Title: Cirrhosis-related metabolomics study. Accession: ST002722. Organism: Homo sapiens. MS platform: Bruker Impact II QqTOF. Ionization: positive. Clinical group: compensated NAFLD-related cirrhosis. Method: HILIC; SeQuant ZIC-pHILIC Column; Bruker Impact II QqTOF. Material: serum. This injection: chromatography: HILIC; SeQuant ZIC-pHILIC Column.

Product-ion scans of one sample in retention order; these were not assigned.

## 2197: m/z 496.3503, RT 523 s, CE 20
184.0716|1.00
104.1078|0.93
478.3329|0.11
185.0744|0.06
86.0977|0.05
105.1115|0.04

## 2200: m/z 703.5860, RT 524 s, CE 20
184.0720|1.00
703.5772|0.41
701.5645|0.09
185.0750|0.05

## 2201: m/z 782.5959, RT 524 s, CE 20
184.0719|1.00

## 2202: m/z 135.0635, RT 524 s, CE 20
94.0658|1.00
92.0498|0.80
88.0220|0.27
110.0601|0.23
65.0386|0.21
78.0345|0.19
93.0573|0.19

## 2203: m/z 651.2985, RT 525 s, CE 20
651.3007|1.00
447.2273|0.48
376.1867|0.43
576.2689|0.36

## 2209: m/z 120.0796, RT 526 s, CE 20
118.0849|1.00

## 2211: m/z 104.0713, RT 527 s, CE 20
104.0712|1.00

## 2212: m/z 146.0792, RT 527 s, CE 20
100.0761|1.00
82.0654|0.77
146.0796|0.40
144.1006|0.09
101.0792|0.07
102.0557|0.07
74.0236|0.07

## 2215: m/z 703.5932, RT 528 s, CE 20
184.0715|1.00
701.5609|0.10
185.0747|0.05

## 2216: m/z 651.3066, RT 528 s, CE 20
651.3044|1.00

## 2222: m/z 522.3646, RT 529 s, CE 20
104.1077|1.00
184.0715|0.92
520.3409|0.59
185.0765|0.09

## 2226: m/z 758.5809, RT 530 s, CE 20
758.5723|1.00
184.0716|0.89
185.0768|0.04

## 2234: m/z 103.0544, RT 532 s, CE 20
103.0553|1.00
77.0398|0.81

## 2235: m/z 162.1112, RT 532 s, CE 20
120.0801|1.00
103.0541|0.28
162.1106|0.22

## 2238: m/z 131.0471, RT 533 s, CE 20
103.0550|1.00
73.0645|0.30
86.0965|0.26

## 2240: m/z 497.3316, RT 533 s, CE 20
104.1077|1.00
184.0718|0.96
478.3290|0.12
185.0741|0.10
86.0968|0.06
479.3364|0.05
166.0839|0.05
105.1105|0.04
258.1096|0.04

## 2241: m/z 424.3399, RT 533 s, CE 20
424.3445|1.00
85.0286|0.98
212.0939|0.42
166.0833|0.31

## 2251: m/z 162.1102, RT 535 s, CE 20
120.0803|1.00
103.0549|0.27
162.1111|0.27
93.0703|0.05

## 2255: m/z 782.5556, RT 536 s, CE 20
184.0720|1.00
166.0845|0.07
780.5538|0.05

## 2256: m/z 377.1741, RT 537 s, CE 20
212.0938|1.00
213.0970|0.07
214.0914|0.04

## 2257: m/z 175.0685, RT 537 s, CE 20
116.0702|1.00
70.0652|0.64

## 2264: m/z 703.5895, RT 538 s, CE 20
184.0716|1.00
701.5649|0.08
185.0750|0.05

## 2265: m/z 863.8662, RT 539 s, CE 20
166.0842|1.00

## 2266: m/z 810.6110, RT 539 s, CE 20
184.0714|1.00
808.5825|0.59
116.0698|0.59

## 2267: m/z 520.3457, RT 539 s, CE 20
184.0717|1.00
104.1079|0.85
520.3420|0.76

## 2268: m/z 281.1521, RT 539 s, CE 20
116.0703|1.00
70.0653|0.18
117.0741|0.06

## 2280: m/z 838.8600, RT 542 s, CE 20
116.0701|1.00

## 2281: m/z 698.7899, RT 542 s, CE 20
184.0712|1.00

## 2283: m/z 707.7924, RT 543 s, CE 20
184.0711|1.00
705.5814|0.42
704.5797|0.37
699.2887|0.33
496.3414|0.29

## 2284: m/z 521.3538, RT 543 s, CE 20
184.0717|1.00
104.1074|0.96
116.0705|0.11

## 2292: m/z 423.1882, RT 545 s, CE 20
212.0928|1.00
85.0287|0.69
116.0699|0.50
423.1839|0.41

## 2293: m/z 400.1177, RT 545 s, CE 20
116.0704|1.00
285.0532|0.39

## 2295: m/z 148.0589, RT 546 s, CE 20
74.0241|1.00
103.0549|0.93
79.0550|0.36

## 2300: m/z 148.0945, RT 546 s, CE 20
74.0237|1.00
103.0546|0.37
79.0545|0.20
107.0508|0.15

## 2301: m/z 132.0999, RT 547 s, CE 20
103.0548|1.00
86.0961|0.41

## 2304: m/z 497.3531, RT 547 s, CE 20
184.0717|1.00
104.1079|0.85
478.3311|0.11
86.0969|0.07
116.0703|0.05
105.1110|0.05
185.0752|0.04

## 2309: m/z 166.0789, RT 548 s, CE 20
120.0802|1.00
103.0547|0.27
121.0836|0.09

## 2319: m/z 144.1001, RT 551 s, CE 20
144.1014|1.00

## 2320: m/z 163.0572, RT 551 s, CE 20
120.0801|1.00
103.0547|0.27
93.0700|0.04

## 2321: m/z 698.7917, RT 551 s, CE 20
184.0710|1.00

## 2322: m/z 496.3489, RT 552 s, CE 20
184.0717|1.00
104.1076|0.78
478.3322|0.10
130.0852|0.07
105.1111|0.06
86.0963|0.05
185.0738|0.05

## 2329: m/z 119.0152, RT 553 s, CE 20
103.0547|1.00
71.0689|0.76
70.0660|0.32
91.0547|0.29
77.0059|0.28
105.0452|0.25
77.0392|0.19
73.0286|0.17
95.0501|0.14
74.9901|0.11

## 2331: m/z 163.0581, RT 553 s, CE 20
120.0802|1.00
103.0546|0.27
93.0701|0.05

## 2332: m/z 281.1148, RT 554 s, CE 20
120.0804|1.00
116.0704|0.96
150.0566|0.95
166.0847|0.56
104.0534|0.39
130.0850|0.39
88.0397|0.38
133.0304|0.27
235.1059|0.15
91.0546|0.15

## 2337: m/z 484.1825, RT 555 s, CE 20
116.0701|1.00
482.3599|0.07
104.1088|0.06

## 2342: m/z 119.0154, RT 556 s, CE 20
77.0063|1.00
73.0289|0.80
103.0549|0.60
71.0686|0.44
70.0653|0.32
74.9906|0.29
91.0552|0.28
119.0163|0.25
105.0453|0.20
73.0113|0.13

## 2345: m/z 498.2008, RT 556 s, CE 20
130.0852|1.00
496.3411|0.89
184.0718|0.47
104.1075|0.40
132.1005|0.09
131.0884|0.07
86.0967|0.05
478.3316|0.05
498.1996|0.04

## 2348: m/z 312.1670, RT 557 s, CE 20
132.1006|1.00
86.0967|0.51
130.0851|0.46
133.1037|0.07
84.0812|0.05

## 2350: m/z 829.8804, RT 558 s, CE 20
130.0850|1.00
132.1009|0.86
699.2946|0.62
698.7880|0.56
699.7898|0.32
177.0856|0.31
764.3408|0.30
764.8444|0.23

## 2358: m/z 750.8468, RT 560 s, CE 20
132.1006|1.00
130.0849|0.24
86.0969|0.13
166.0847|0.11
619.7548|0.10
620.2532|0.09

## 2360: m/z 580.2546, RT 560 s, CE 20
580.2609|1.00
120.0796|0.42
302.0984|0.28
453.1672|0.22
279.1727|0.20
421.1763|0.20

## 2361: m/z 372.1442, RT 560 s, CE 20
150.0565|1.00
223.0915|0.56
133.0307|0.21
104.0536|0.18
144.0634|0.16
148.0950|0.14
85.0292|0.12
97.0287|0.10
132.1011|0.10
130.0856|0.09

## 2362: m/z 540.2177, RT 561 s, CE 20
130.0855|1.00
393.1309|0.17
132.1006|0.15
411.1437|0.12
540.2209|0.12
231.0770|0.07

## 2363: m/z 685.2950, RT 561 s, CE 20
184.0709|1.00
130.0845|0.78

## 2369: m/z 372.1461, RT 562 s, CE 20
150.0569|1.00
223.0918|0.54
104.0537|0.22
133.0319|0.20
144.0632|0.14
85.0289|0.13
148.0947|0.13
103.0504|0.10
130.0854|0.08
370.2940|0.08

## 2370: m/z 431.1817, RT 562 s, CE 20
209.0911|1.00
192.0641|0.54
212.0940|0.31
94.0658|0.28
136.0735|0.18
210.0939|0.13
193.0654|0.10
223.0912|0.10

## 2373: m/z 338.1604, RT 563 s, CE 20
116.0702|1.00
212.0940|0.31
130.0856|0.19
70.0654|0.07
209.0915|0.06
86.0968|0.05
117.0736|0.05
132.1001|0.04

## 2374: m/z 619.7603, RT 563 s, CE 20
209.0901|1.00
120.0799|0.87

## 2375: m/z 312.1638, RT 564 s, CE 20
132.1007|1.00
86.0967|0.56
130.0855|0.11
133.1037|0.06

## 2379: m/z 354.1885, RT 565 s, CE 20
130.0849|1.00
223.0915|0.72
132.1008|0.40
144.0638|0.23
86.0968|0.21
103.0509|0.15
85.0286|0.12
131.0886|0.10
97.0285|0.08
162.0740|0.07

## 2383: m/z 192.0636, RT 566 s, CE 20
86.0967|1.00
132.1008|0.38
146.0582|0.12
69.0699|0.08

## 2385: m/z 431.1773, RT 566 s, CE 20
209.0908|1.00
192.0639|0.43
94.0653|0.26
210.0945|0.13
136.0748|0.10
212.0926|0.08
163.0836|0.06
193.0680|0.04

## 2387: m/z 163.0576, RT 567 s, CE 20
120.0801|1.00
95.0494|0.22
103.0542|0.22
123.0433|0.19
149.0449|0.13
124.0498|0.12
119.0494|0.10

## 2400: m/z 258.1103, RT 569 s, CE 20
104.1075|1.00
124.9986|0.30
258.1101|0.24
86.0966|0.19
184.0714|0.12
105.1110|0.06

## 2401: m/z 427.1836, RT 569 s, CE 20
205.0959|1.00
188.0686|0.95
85.0286|0.31
206.0987|0.14
189.0727|0.12
223.0923|0.11
425.3458|0.07
118.0860|0.05
424.3443|0.05
225.0891|0.04

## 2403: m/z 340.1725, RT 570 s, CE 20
85.0287|1.00
223.0925|0.22
118.0860|0.13
144.0638|0.09
283.1918|0.07
72.0810|0.06
212.0935|0.06
134.0806|0.05
188.0686|0.05
338.2347|0.04

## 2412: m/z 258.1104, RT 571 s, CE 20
104.1077|1.00
124.9991|0.30
86.0969|0.23
258.1101|0.22
85.0286|0.22
184.0716|0.13
105.1115|0.07

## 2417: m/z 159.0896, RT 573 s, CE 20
103.0395|1.00
85.0286|0.56
102.0917|0.48
101.0600|0.04

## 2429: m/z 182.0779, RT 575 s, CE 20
136.0742|1.00
91.0546|0.69
123.0433|0.44
119.0486|0.37
95.0494|0.24
165.0533|0.22
147.0428|0.16
137.0783|0.08
107.0497|0.07
106.0869|0.06

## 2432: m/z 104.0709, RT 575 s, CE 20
102.1285|1.00

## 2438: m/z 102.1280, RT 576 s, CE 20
102.1282|1.00
74.0964|0.08

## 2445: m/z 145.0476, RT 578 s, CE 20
87.0447|1.00
85.0286|0.60
97.0290|0.25

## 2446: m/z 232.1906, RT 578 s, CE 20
85.0290|1.00
232.1880|0.56

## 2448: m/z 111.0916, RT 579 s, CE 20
111.0913|1.00
95.0608|0.94

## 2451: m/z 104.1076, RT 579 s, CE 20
104.1076|1.00
102.1273|0.01

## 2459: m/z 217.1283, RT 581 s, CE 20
104.1072|1.00
85.0291|0.48
70.0652|0.30

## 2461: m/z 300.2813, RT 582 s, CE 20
298.3486|1.00
300.2771|0.55
118.0859|0.53
132.0754|0.43
140.1425|0.40

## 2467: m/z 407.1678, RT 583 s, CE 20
151.0461|1.00
279.1064|0.18
154.0570|0.09

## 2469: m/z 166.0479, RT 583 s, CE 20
95.0600|1.00
74.0235|0.82
97.0762|0.30

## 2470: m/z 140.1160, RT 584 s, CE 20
140.1159|1.00

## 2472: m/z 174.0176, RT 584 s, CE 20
118.0856|1.00

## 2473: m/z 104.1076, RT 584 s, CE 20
104.1074|1.00

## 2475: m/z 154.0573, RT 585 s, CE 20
88.0397|1.00

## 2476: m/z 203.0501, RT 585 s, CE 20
85.0287|1.00
145.0488|0.11
188.0688|0.10
146.0580|0.09
118.0655|0.07
101.0091|0.06

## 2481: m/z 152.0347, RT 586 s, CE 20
88.0398|1.00

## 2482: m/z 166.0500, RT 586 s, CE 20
74.0237|1.00
102.0554|0.25
95.0616|0.21
120.0812|0.14

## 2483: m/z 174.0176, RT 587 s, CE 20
118.0858|1.00
70.0661|0.35

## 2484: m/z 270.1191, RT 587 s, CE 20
90.0552|1.00

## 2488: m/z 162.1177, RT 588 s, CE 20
103.0397|1.00
85.0286|0.58
102.0920|0.57

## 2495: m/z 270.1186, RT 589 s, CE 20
90.0553|1.00

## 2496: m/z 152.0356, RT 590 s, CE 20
88.0398|1.00

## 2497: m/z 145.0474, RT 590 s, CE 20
85.0294|1.00
97.0289|0.88
69.0335|0.58
81.0334|0.53
87.0442|0.38

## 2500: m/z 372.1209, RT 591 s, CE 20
370.4100|1.00

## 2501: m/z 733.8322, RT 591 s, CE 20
733.8399|1.00
184.0720|0.81

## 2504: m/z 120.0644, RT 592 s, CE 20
74.0597|1.00

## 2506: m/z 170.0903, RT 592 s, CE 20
124.0860|1.00
152.0078|0.74
141.0404|0.56
96.0197|0.51
98.0353|0.40
126.0287|0.34
70.0410|0.30
83.0605|0.30
69.0079|0.27
96.0682|0.23

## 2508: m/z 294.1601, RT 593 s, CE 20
276.1446|1.00
90.0556|0.81
116.0702|0.60
230.1385|0.52
258.1326|0.33
86.0970|0.31
123.0788|0.25
187.0940|0.25
169.0846|0.21
151.0723|0.20

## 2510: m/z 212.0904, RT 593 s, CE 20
212.0941|1.00
123.0112|0.17
90.0912|0.14
72.0809|0.11
197.0930|0.10

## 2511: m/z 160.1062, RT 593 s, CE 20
103.0393|1.00
85.0281|0.59
102.0916|0.53

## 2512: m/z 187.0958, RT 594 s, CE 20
84.0808|1.00
